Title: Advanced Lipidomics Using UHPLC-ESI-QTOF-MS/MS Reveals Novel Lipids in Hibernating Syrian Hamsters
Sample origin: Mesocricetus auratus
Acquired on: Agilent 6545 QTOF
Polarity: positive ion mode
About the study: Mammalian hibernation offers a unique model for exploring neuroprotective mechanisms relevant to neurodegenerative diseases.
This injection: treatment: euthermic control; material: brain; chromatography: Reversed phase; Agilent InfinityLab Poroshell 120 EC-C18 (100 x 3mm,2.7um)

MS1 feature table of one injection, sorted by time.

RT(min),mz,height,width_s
7.88,720.554,8.4e2,11
7.89,1022.449,1.4e3,9
7.89,876.491,1.2e3,11
7.89,372.322,7.6e2,113
7.89,569.382,7.4e2,13
7.89,636.577,7.4e2,34
7.91,932.494,6.1e2,11
7.91,629.549,5.5e2,7
7.96,178.124,1.2e3,38
7.96,654.602,9.6e2,27
7.96,258.181,6.7e2,95
7.96,204.123,6.0e2,41
7.96,548.403,5.9e2,23
7.98,605.453,2.1e3,21
7.98,762.594,2.0e3,12
7.98,571.429,7.5e2,53
7.98,749.613,5.7e2,7
7.98,566.319,5.4e2,11
7.98,754.572,5.4e2,8
7.99,862.554,2.6e3,12
7.99,912.568,1.4e3,8
7.99,796.525,1.3e3,8
7.99,506.391,8.5e2,123
7.99,582.555,6.8e2,8
7.99,938.564,6.6e2,8
7.99,915.543,6.5e2,7
8.01,738.504,2.9e3,9
8.01,805.617,1.6e3,8
8.01,972.433,1.3e3,9
8.01,865.528,1.0e3,9
8.01,822.539,7.8e2,6
8.01,968.498,7.3e2,11
8.01,250.144,7.1e2,142
8.01,892.485,6.9e2,8
8.01,770.568,6.3e2,13
8.01,869.465,5.9e2,7
8.01,240.153,5.7e2,16
8.01,152.144,5.7e2,51
8.01,778.476,5.7e2,6
8.03,577.519,2.7e3,8
